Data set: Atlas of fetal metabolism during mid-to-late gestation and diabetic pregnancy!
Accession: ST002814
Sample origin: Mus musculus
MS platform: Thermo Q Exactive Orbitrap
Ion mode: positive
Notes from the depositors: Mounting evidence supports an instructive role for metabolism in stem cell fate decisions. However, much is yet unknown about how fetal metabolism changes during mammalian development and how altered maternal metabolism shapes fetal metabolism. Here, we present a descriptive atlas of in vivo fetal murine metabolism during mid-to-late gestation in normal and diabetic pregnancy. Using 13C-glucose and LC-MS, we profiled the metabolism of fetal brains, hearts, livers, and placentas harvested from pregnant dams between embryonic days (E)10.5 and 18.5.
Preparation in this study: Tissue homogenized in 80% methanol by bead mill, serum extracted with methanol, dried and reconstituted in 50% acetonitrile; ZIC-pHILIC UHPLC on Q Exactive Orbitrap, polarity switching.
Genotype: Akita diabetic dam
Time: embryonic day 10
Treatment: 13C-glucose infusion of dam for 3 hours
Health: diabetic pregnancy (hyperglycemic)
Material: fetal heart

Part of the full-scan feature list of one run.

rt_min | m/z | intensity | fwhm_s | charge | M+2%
5.04 | 140.0456 | 2.1e4 | 23 | - | -
5.04 | 172.0606 | 2.1e4 | 26 | - | -
5.04 | 414.1302 | 2.0e4 | 26 | - | -
5.04 | 363.1421 | 1.9e4 | 29 | - | -
5.04 | 260.1493 | 1.7e4 | 26 | - | -
5.09 | 141.0296 | 2.1e5 | 35 | - | -
5.09 | 213.1235 | 1.6e5 | 83 | 1 | -
5.09 | 187.1080 | 1.3e5 | 32 | - | -
5.09 | 162.1126 | 1.2e5 | 32 | - | -
5.09 | 140.0344 | 9.3e4 | 39 | - | -
5.09 | 118.1059 | 8.1e4 | 36 | - | -
5.09 | 150.0526 | 7.4e4 | 20 | - | -
5.09 | 491.2170 | 6.2e4 | 42 | - | -
5.09 | 291.0700 | 5.8e4 | 32 | - | -
5.09 | 173.1287 | 3.9e4 | 70 | - | -
5.09 | 251.1237 | 3.1e4 | 26 | - | -
5.09 | 262.1288 | 2.8e4 | 35 | - | -
5.09 | 150.0450 | 2.7e4 | 16 | - | -
5.09 | 416.0283 | 2.7e4 | 54 | - | -
5.09 | 328.2053 | 2.5e4 | 26 | - | -
5.09 | 206.0948 | 2.5e4 | 20 | - | -
5.09 | 434.0388 | 1.9e4 | 42 | - | -
5.09 | 473.1781 | 1.9e4 | 23 | - | -
5.15 | 227.0793 | 1.6e5 | 23 | 1 | -
5.15 | 243.0533 | 7.9e4 | 23 | - | -
5.15 | 146.0602 | 7.0e4 | 29 | - | -
5.15 | 409.1869 | 6.9e4 | 20 | - | -
5.15 | 133.0722 | 5.9e4 | 26 | - | -
5.15 | 150.0533 | 5.2e4 | 16 | - | -
5.15 | 106.0504 | 5.1e4 | 29 | - | -
5.15 | 144.0809 | 4.0e4 | 26 | - | -
5.15 | 134.1345 | 3.0e4 | 29 | - | -
5.15 | 159.0919 | 3.0e4 | 26 | - | -
5.15 | 170.0425 | 2.9e4 | 23 | - | -
5.15 | 211.0691 | 2.9e4 | 26 | - | -
5.15 | 420.1434 | 2.8e4 | 32 | - | -
5.15 | 375.2026 | 2.4e4 | 16 | - | -
5.15 | 178.0713 | 2.2e4 | 26 | - | -
5.15 | 134.1019 | 2.1e4 | 16 | - | -
5.15 | 236.1130 | 1.8e4 | 77 | - | -
5.15 | 278.2116 | 1.6e4 | 45 | - | -
5.21 | 416.1852 | 1.2e5 | 29 | 1 | -
5.21 | 119.0165 | 8.9e4 | 23 | - | -
5.21 | 150.0399 | 7.0e4 | 32 | - | -
5.21 | 136.0429 | 6.8e4 | 26 | - | -
5.21 | 201.0873 | 6.7e4 | 32 | - | -
5.21 | 339.0589 | 4.6e4 | 32 | - | -
5.21 | 473.2066 | 4.2e4 | 42 | - | -
5.21 | 308.1604 | 2.3e4 | 23 | - | -
5.21 | 391.9606 | 1.7e4 | 23 | - | -
5.21 | 171.1379 | 1.7e4 | 49 | - | -
5.21 | 637.3043 | 1.6e4 | 20 | - | -
5.21 | 656.3375 | 1.5e4 | 26 | - | -
5.26 | 130.1593 | 9.5e4 | 29 | - | -
5.26 | 114.0554 | 8.9e4 | 32 | - | -
5.26 | 227.0639 | 4.6e4 | 29 | - | -
5.26 | 113.0463 | 2.5e4 | 23 | - | -
5.26 | 296.0136 | 2.4e4 | 26 | - | -
5.26 | 277.1994 | 2.2e4 | 71 | - | -
5.26 | 551.1842 | 2.1e4 | 23 | - | -
5.26 | 173.1369 | 1.2e4 | 19 | - | -
5.26 | 244.1291 | 1.1e4 | 32 | - | -
5.31 | 205.0823 | 1.4e5 | 32 | - | -
5.31 | 217.1185 | 8.4e4 | 35 | - | -
5.31 | 412.1149 | 3.4e4 | 32 | - | -
5.31 | 308.1452 | 2.1e4 | 26 | - | -
5.31 | 329.1379 | 1.6e4 | 16 | - | -
5.37 | 315.1585 | 2.6e5 | 83 | 1 | -
5.37 | 390.1331 | 2.0e5 | 32 | 1 | -
5.37 | 194.0485 | 1.8e5 | 35 | 1 | -
5.37 | 405.1427 | 1.8e5 | 16 | - | -
5.37 | 350.1034 | 1.7e5 | 19 | - | -
5.37 | 332.1469 | 1.5e5 | 16 | - | -
5.37 | 261.1446 | 1.3e5 | 32 | - | -
5.37 | 212.0636 | 1.2e5 | 23 | - | -
5.37 | 226.0745 | 1.2e5 | 29 | - | -
5.37 | 258.1198 | 1.0e5 | 29 | - | -
5.37 | 217.0684 | 6.1e4 | 29 | - | -
5.37 | 184.0719 | 5.3e4 | 26 | - | -
5.37 | 322.0526 | 4.2e4 | 19 | - | -
5.37 | 275.1027 | 3.8e4 | 32 | - | -
5.37 | 185.0560 | 3.1e4 | 26 | - | -
5.37 | 406.1820 | 3.1e4 | 39 | - | -
5.37 | 342.2024 | 2.9e4 | 162 | - | -
5.37 | 212.1243 | 2.8e4 | 19 | - | -
5.37 | 157.0246 | 2.4e4 | 16 | - | -
5.37 | 512.0998 | 2.3e4 | 26 | - | -
5.37 | 212.0492 | 2.3e4 | 39 | - | -
5.37 | 284.1342 | 1.9e4 | 19 | - | -
5.37 | 236.1494 | 1.9e4 | 32 | - | -
5.37 | 230.1024 | 1.9e4 | 42 | - | -
5.37 | 151.0967 | 1.7e4 | 52 | - | -
5.37 | 249.0307 | 1.4e4 | 19 | - | -
5.37 | 104.0599 | 1.4e4 | 20 | - | -
5.37 | 234.0974 | 1.2e4 | 19 | - | -
5.42 | 304.1157 | 2.7e5 | 26 | 1 | -
5.42 | 218.0790 | 2.4e5 | 26 | - | -
5.42 | 244.0930 | 2.2e5 | 29 | 1 | -
5.42 | 401.0975 | 2.1e5 | 16 | - | -
5.42 | 231.0977 | 1.2e5 | 26 | - | -
5.42 | 204.0870 | 8.9e4 | 42 | - | -
5.42 | 279.0297 | 8.8e4 | 23 | - | -
5.42 | 295.1290 | 8.7e4 | 29 | 1 | -
5.42 | 245.0163 | 8.6e4 | 36 | - | -
5.42 | 160.0607 | 8.0e4 | 29 | - | -
5.42 | 617.1802 | 7.9e4 | 113 | - | -
5.42 | 239.0083 | 7.3e4 | 26 | - | -
5.42 | 301.0115 | 6.9e4 | 29 | - | -
5.42 | 327.0079 | 6.3e4 | 45 | - | -
5.42 | 371.1580 | 5.7e4 | 26 | - | -
5.42 | 418.1643 | 5.0e4 | 29 | - | -
5.42 | 308.0912 | 4.1e4 | 32 | - | -
5.42 | 167.0454 | 4.1e4 | 32 | - | -
5.42 | 838.2042 | 3.9e4 | 29 | 1 | -
5.42 | 185.1651 | 3.7e4 | 32 | - | -
5.42 | 266.1236 | 3.6e4 | 32 | - | -
5.42 | 538.0962 | 3.5e4 | 26 | - | -
5.42 | 359.1848 | 2.9e4 | 23 | - | -
5.42 | 412.1401 | 2.6e4 | 23 | - | -
5.42 | 188.0378 | 2.5e4 | 23 | - | -
5.42 | 501.0566 | 2.5e4 | 19 | - | -
5.42 | 420.1979 | 2.2e4 | 65 | - | -
5.42 | 656.1486 | 2.2e4 | 16 | - | -
5.42 | 186.0764 | 2.1e4 | 26 | - | -
5.42 | 193.1186 | 2.0e4 | 16 | - | -
5.42 | 382.0931 | 2.0e4 | 13 | - | -
5.42 | 444.1377 | 2.0e4 | 13 | - | -
5.42 | 221.0923 | 1.9e4 | 22 | - | -
5.42 | 455.1809 | 1.8e4 | 23 | - | -
5.42 | 101.0603 | 1.7e4 | 32 | - | -
5.42 | 326.0118 | 1.7e4 | 16 | - | -
5.42 | 172.1698 | 1.7e4 | 16 | - | -
5.42 | 180.0447 | 1.6e4 | 32 | - | -
5.42 | 104.0829 | 1.5e4 | 32 | - | -
5.42 | 198.1128 | 1.4e4 | 49 | - | -
5.42 | 467.0432 | 1.3e4 | 19 | - | -
5.42 | 325.1607 | 1.3e4 | 16 | - | -
5.42 | 614.1815 | 1.3e4 | 42 | - | -
5.47 | 434.1222 | 2.6e5 | 29 | 1 | -
5.47 | 423.0793 | 2.2e5 | 23 | 1 | -
5.47 | 445.0614 | 5.6e4 | 26 | - | -
5.47 | 212.1119 | 4.2e4 | 36 | - | -
5.47 | 348.1419 | 4.2e4 | 23 | - | -
5.47 | 816.2221 | 3.2e4 | 23 | 1 | -
5.47 | 198.1239 | 2.9e4 | 32 | - | -
5.47 | 182.0484 | 2.5e4 | 29 | - | -
5.47 | 456.1040 | 2.3e4 | 45 | - | -
5.47 | 527.0531 | 2.3e4 | 19 | - | -
5.47 | 645.1074 | 2.2e4 | 13 | - | -
5.47 | 180.0869 | 1.9e4 | 29 | - | -
5.47 | 616.0731 | 1.9e4 | 26 | - | -
5.47 | 431.0651 | 1.8e4 | 19 | - | -
5.47 | 213.1126 | 1.7e4 | 42 | - | -
5.47 | 288.1443 | 1.6e4 | 39 | - | -
5.47 | 421.2010 | 1.2e4 | 16 | - | -
5.52 | 282.1198 | 1.3e5 | 23 | - | -
5.52 | 212.1058 | 1.1e5 | 134 | - | -
5.52 | 224.1130 | 9.7e4 | 35 | - | -
5.52 | 396.1088 | 8.7e4 | 16 | - | -
5.52 | 343.1533 | 4.2e4 | 16 | - | -
5.52 | 212.0532 | 3.9e4 | 121 | - | -
5.52 | 212.1090 | 3.5e4 | 58 | - | -
5.52 | 227.1142 | 3.3e4 | 36 | - | -
5.52 | 238.1074 | 3.3e4 | 48 | - | -
5.52 | 200.9778 | 2.5e4 | 19 | - | -
5.52 | 196.0971 | 2.5e4 | 32 | - | -
5.52 | 155.0557 | 2.4e4 | 39 | - | -
5.52 | 322.1611 | 2.3e4 | 19 | - | -
5.52 | 348.2019 | 2.1e4 | 16 | - | -
5.52 | 529.2193 | 2.1e4 | 16 | - | -
5.52 | 196.0807 | 1.7e4 | 45 | - | -
5.52 | 145.0974 | 1.6e4 | 35 | - | -
5.52 | 509.0424 | 1.3e4 | 13 | - | -
5.52 | 452.3219 | 1.2e4 | 26 | - | -
5.52 | 288.2897 | 1.2e4 | 26 | - | -
5.52 | 168.0657 | 1.2e4 | 35 | - | -
5.52 | 180.1021 | 1.1e4 | 26 | - | -
5.58 | 118.0835 | 1.5e5 | 32 | - | -
5.58 | 212.0847 | 1.4e5 | 58 | - | -
5.58 | 175.0716 | 1.4e5 | 23 | 1 | -
5.58 | 178.1076 | 1.3e5 | 26 | - | -
5.58 | 212.0140 | 1.1e5 | 13 | - | -
5.58 | 222.0973 | 1.1e5 | 32 | - | -
5.58 | 330.1313 | 8.6e4 | 19 | - | -
5.58 | 118.0686 | 5.2e4 | 61 | - | -
5.58 | 422.1053 | 5.1e4 | 19 | - | -
5.58 | 192.0868 | 3.7e4 | 26 | - | -
5.58 | 339.1764 | 3.6e4 | 16 | - | -
5.58 | 404.9855 | 3.1e4 | 29 | - | -
5.58 | 212.0789 | 2.8e4 | 55 | - | -
5.58 | 500.0825 | 2.8e4 | 16 | - | -
5.58 | 129.1026 | 2.6e4 | 29 | - | -
5.58 | 618.1820 | 2.2e4 | 113 | - | -
5.58 | 238.1286 | 2.2e4 | 45 | - | -
5.58 | 257.1244 | 2.1e4 | 32 | - | -
5.58 | 226.1074 | 1.7e4 | 55 | - | -
5.58 | 230.1138 | 1.4e4 | 29 | - | -
5.58 | 224.1284 | 9.9e3 | 29 | - | -
5.64 | 616.1771 | 2.0e5 | 113 | - | -
5.64 | 206.1389 | 1.6e5 | 26 | - | -
5.64 | 118.1204 | 1.4e5 | 19 | - | -
5.64 | 282.0833 | 1.4e5 | 26 | 1 | -
5.64 | 212.0868 | 1.3e5 | 48 | - | -
5.64 | 356.2180 | 1.1e5 | 19 | 1 | -
5.64 | 352.1714 | 1.0e5 | 16 | - | -
5.64 | 733.2558 | 9.4e4 | 23 | 1 | -
5.64 | 269.1357 | 9.1e4 | 13 | - | -
5.64 | 341.1741 | 7.9e4 | 20 | - | -
5.64 | 147.0766 | 7.7e4 | 26 | - | -
5.64 | 235.0926 | 5.3e4 | 29 | - | -
5.64 | 189.1126 | 4.8e4 | 32 | - | -
5.64 | 306.1912 | 4.6e4 | 16 | - | -
5.64 | 255.1202 | 4.0e4 | 20 | - | -
5.64 | 171.1014 | 3.3e4 | 39 | - | -
5.64 | 292.1505 | 3.3e4 | 16 | - | -
5.64 | 267.0588 | 3.2e4 | 32 | - | -
5.64 | 261.0870 | 3.1e4 | 20 | - | -
5.64 | 327.1217 | 2.8e4 | 16 | - | -
5.64 | 286.1147 | 2.8e4 | 35 | - | -
5.64 | 320.1706 | 2.8e4 | 32 | - | -
5.64 | 196.0639 | 2.6e4 | 16 | - | -
5.64 | 273.0485 | 2.5e4 | 23 | - | -
5.64 | 168.0691 | 2.5e4 | 137 | - | -
5.64 | 127.0505 | 2.4e4 | 16 | - | -
5.64 | 158.0450 | 2.3e4 | 26 | - | -
5.64 | 500.2967 | 2.2e4 | 16 | - | -
5.64 | 244.0795 | 2.2e4 | 48 | - | -
5.64 | 197.1288 | 2.1e4 | 29 | - | -
5.64 | 84.0815 | 2.1e4 | 41 | - | -
5.64 | 238.0749 | 2.0e4 | 13 | - | -
5.64 | 278.1238 | 1.4e4 | 16 | - | -
5.64 | 421.1087 | 1.1e4 | 13 | - | -
5.69 | 118.0831 | 1.2e5 | 22 | - | -
5.69 | 210.0433 | 1.2e5 | 32 | - | -
5.69 | 358.1066 | 9.5e4 | 32 | - | -
5.69 | 257.0744 | 6.5e4 | 29 | - | -
5.69 | 422.1825 | 3.5e4 | 38 | - | -
5.69 | 589.2207 | 3.3e4 | 26 | - | -
5.69 | 174.0388 | 3.3e4 | 29 | - | -
5.69 | 192.1233 | 2.8e4 | 29 | - | -
5.69 | 100.0399 | 2.6e4 | 29 | - | -
5.69 | 380.1391 | 2.5e4 | 32 | - | -
5.69 | 167.1545 | 2.2e4 | 32 | - | -
5.69 | 150.1126 | 2.1e4 | 97 | - | -
5.69 | 164.0741 | 1.9e4 | 13 | - | -
5.69 | 232.0251 | 1.7e4 | 13 | - | -
5.69 | 103.0507 | 1.6e4 | 16 | - | -
5.69 | 111.0211 | 1.6e4 | 20 | - | -
5.69 | 110.0719 | 1.3e4 | 19 | - | -
5.74 | 212.1162 | 2.8e4 | 106 | - | -
5.74 | 212.0721 | 2.4e4 | 58 | - | -
5.74 | 162.0503 | 2.3e4 | 20 | - | -
5.74 | 160.1082 | 2.0e4 | 19 | - | -
5.74 | 252.1190 | 1.5e4 | 13 | - | -
5.74 | 260.0919 | 1.1e4 | 13 | - | -
5.80 | 194.1025 | 2.0e5 | 32 | 1 | -
5.80 | 267.1199 | 1.5e5 | 19 | - | -
5.80 | 188.0919 | 5.5e4 | 35 | - | -
5.80 | 119.0838 | 4.8e4 | 13 | - | -
5.80 | 350.1557 | 4.3e4 | 19 | - | -
5.80 | 90.0920 | 3.9e4 | 26 | - | -
5.80 | 212.0751 | 3.6e4 | 58 | - | -
5.80 | 211.0942 | 2.7e4 | 22 | - | -
5.80 | 270.0739 | 2.1e4 | 16 | - | -
5.80 | 332.1852 | 1.7e4 | 38 | - | -
5.80 | 190.0128 | 1.5e4 | 19 | - | -
5.85 | 400.1149 | 2.8e5 | 29 | 1 | -
5.85 | 116.0528 | 2.6e5 | 12 | 1 | 23
5.85 | 203.1393 | 5.9e4 | 25 | - | -
5.85 | 113.1081 | 4.4e4 | 29 | - | -
5.85 | 216.1233 | 4.4e4 | 32 | - | -
5.85 | 325.1062 | 3.9e4 | 16 | - | -
5.85 | 416.0888 | 3.8e4 | 32 | - | -
5.85 | 337.1605 | 2.6e4 | 29 | - | -
5.85 | 752.3679 | 2.5e4 | 25 | - | -
5.85 | 218.1137 | 2.5e4 | 25 | - | -
5.85 | 172.0370 | 2.2e4 | 19 | - | -
5.85 | 428.2391 | 1.7e4 | 16 | - | -
5.90 | 354.2023 | 1.1e5 | 25 | 1 | -
5.90 | 309.1477 | 6.8e4 | 25 | - | -
5.90 | 376.1171 | 6.3e4 | 35 | - | -
5.90 | 371.1223 | 3.9e4 | 26 | - | -
5.90 | 359.1098 | 1.9e4 | 19 | - | -
5.90 | 247.1292 | 1.6e4 | 32 | - | -
5.95 | 731.2402 | 2.1e5 | 29 | 1 | -
5.95 | 286.1760 | 1.0e5 | 35 | - | -
5.95 | 219.1340 | 5.9e4 | 35 | - | -
5.95 | 282.1462 | 2.3e4 | 16 | - | -
5.95 | 193.1338 | 2.2e4 | 182 | - | -
5.95 | 177.0871 | 2.1e4 | 22 | - | -
5.95 | 398.0989 | 2.0e4 | 22 | - | -
6.01 | 250.0511 | 2.2e5 | 176 | - | -
6.01 | 189.1234 | 2.2e5 | 25 | - | -
6.01 | 343.2339 | 1.2e5 | 23 | - | -
6.01 | 253.1160 | 7.2e4 | 22 | - | -
6.01 | 786.1634 | 5.5e4 | 19 | 1 | -
6.01 | 445.1647 | 4.3e4 | 51 | - | -
6.01 | 74.0972 | 3.6e4 | 45 | - | -
6.01 | 399.1623 | 2.6e4 | 16 | - | -
6.01 | 211.1055 | 2.4e4 | 16 | - | -
6.01 | 310.1071 | 2.4e4 | 16 | - | -
6.01 | 245.1244 | 2.3e4 | 22 | - | -
6.01 | 213.1599 | 2.2e4 | 65 | - | -
6.06 | 173.0922 | 2.0e5 | 32 | - | -
6.06 | 160.0346 | 1.1e5 | 29 | - | -
6.06 | 284.0990 | 1.1e5 | 32 | - | -
6.06 | 154.0266 | 9.7e4 | 26 | - | -
6.06 | 229.1548 | 7.2e4 | 29 | - | -
6.06 | 422.1589 | 7.0e4 | 35 | - | -
6.06 | 157.0974 | 5.3e4 | 49 | - | -
6.06 | 172.1206 | 5.0e4 | 23 | - | -
6.06 | 147.0442 | 5.0e4 | 23 | - | -
6.06 | 498.2806 | 4.8e4 | 25 | - | -
6.06 | 260.1969 | 4.4e4 | 35 | - | -
6.06 | 290.2690 | 3.9e4 | 296 | - | -
6.06 | 118.1230 | 3.9e4 | 16 | - | -
6.06 | 123.0444 | 3.4e4 | 23 | - | -
6.06 | 119.0494 | 3.3e4 | 29 | - | -
6.06 | 113.0352 | 2.6e4 | 32 | - | -
6.06 | 171.0898 | 2.4e4 | 19 | - | -
6.12 | 116.0794 | 2.3e5 | 16 | - | -
6.12 | 116.0612 | 2.2e5 | 32 | - | -
6.12 | 143.0817 | 2.0e5 | 26 | - | -
6.12 | 122.0953 | 1.2e5 | 13 | - | -
6.12 | 248.1242 | 8.7e4 | 26 | - | -
6.12 | 288.2029 | 4.2e4 | 29 | - | -
6.12 | 116.1375 | 3.3e4 | 22 | - | -
6.17 | 136.0759 | 2.2e5 | 29 | - | -
6.17 | 146.0812 | 2.0e5 | 26 | - | -
6.17 | 122.0675 | 1.5e5 | 10 | - | -
6.17 | 122.1174 | 1.1e5 | 23 | - | -
6.17 | 226.0452 | 9.2e4 | 23 | - | -
6.17 | 244.1293 | 6.0e4 | 29 | - | -
6.17 | 116.1435 | 5.3e4 | 32 | - | -
6.17 | 251.1411 | 5.3e4 | 13 | - | -
6.17 | 116.0972 | 4.4e4 | 23 | - | -
6.23 | 162.1025 | 2.6e5 | 19 | - | -
6.23 | 165.0548 | 2.4e5 | 33 | - | -
6.23 | 162.0956 | 1.7e5 | 19 | - | -
6.23 | 162.0985 | 1.5e5 | 26 | - | -
6.23 | 115.0507 | 1.2e5 | 29 | - | -
6.23 | 161.0921 | 1.0e5 | 23 | - | -
6.23 | 200.0587 | 7.7e4 | 29 | - | -
6.23 | 204.0633 | 7.3e4 | 23 | - | -
6.23 | 369.2130 | 5.0e4 | 29 | - | -
6.23 | 393.1688 | 4.1e4 | 33 | - | -
6.23 | 155.0441 | 3.1e4 | 67 | - | -
6.23 | 154.0445 | 3.0e4 | 198 | - | -
6.23 | 326.0140 | 2.9e4 | 20 | - | -
6.23 | 237.1963 | 2.7e4 | 306 | - | -
6.23 | 182.0546 | 2.4e4 | 20 | - | -
6.28 | 254.1236 | 1.8e5 | 23 | - | -
6.28 | 122.0965 | 1.7e5 | 16 | - | -
6.28 | 153.1386 | 1.5e5 | 26 | - | -
6.28 | 160.1556 | 1.4e5 | 20 | - | -
6.28 | 122.0769 | 1.3e5 | 16 | - | -
6.28 | 122.0659 | 1.1e5 | 17 | - | -
6.28 | 144.0633 | 8.4e4 | 23 | - | -
6.28 | 123.0407 | 6.9e4 | 81 | - | -
6.28 | 123.0785 | 6.3e4 | 23 | - | -
6.28 | 161.1305 | 5.5e4 | 23 | - | -
6.28 | 279.1011 | 4.6e4 | 26 | - | -
6.28 | 353.1556 | 4.4e4 | 23 | - | -
6.28 | 160.1057 | 3.3e4 | 23 | - | -
6.28 | 350.1019 | 3.3e4 | 16 | - | -
6.28 | 360.2130 | 2.4e4 | 20 | - | -
6.28 | 135.1017 | 2.1e4 | 58 | - | -
6.28 | 228.1960 | 2.1e4 | 45 | - | -
6.28 | 277.1994 | 2.0e4 | 33 | - | -
6.34 | 175.0902 | 1.3e5 | 634 | - | -
6.34 | 198.0893 | 9.6e4 | 26 | - | -
6.34 | 122.0452 | 8.5e4 | 26 | - | -
6.34 | 102.0919 | 5.4e4 | 33 | - | -
6.34 | 97.9919 | 4.6e4 | 29 | - | -
6.34 | 201.1234 | 4.3e4 | 23 | - | -
6.34 | 148.0427 | 3.0e4 | 16 | - | -
6.34 | 347.0947 | 2.9e4 | 20 | - | -
6.34 | 156.0404 | 2.8e4 | 33 | - | -
6.34 | 182.1909 | 2.7e4 | 23 | - | -
6.34 | 206.0671 | 2.5e4 | 61 | - | -
6.34 | 155.1546 | 2.4e4 | 23 | - | -
6.34 | 85.0283 | 2.4e4 | 23 | - | -
6.34 | 458.1862 | 2.3e4 | 23 | - | -
6.34 | 231.0628 | 2.1e4 | 13 | - | -
6.39 | 162.1243 | 1.6e5 | 26 | - | -
6.39 | 160.1106 | 1.3e5 | 26 | - | -
6.39 | 124.0873 | 9.0e4 | 165 | - | -
6.39 | 160.0792 | 8.2e4 | 23 | - | -
6.39 | 203.1028 | 6.9e4 | 29 | - | -
6.39 | 224.1858 | 2.9e4 | 105 | - | -
6.39 | 243.1089 | 2.9e4 | 23 | - | -
6.39 | 212.0512 | 2.5e4 | 19 | - | -
6.39 | 123.0874 | 2.3e4 | 20 | - | -
6.39 | 404.2070 | 2.1e4 | 26 | - | -
6.44 | 197.0898 | 1.7e5 | 23 | - | -
6.44 | 188.0353 | 9.9e4 | 23 | - | -
6.44 | 139.0181 | 8.2e4 | 46 | - | -
6.44 | 276.0480 | 5.7e4 | 23 | - | -
6.44 | 471.1620 | 4.5e4 | 26 | - | -
6.44 | 213.0638 | 3.4e4 | 19 | - | -
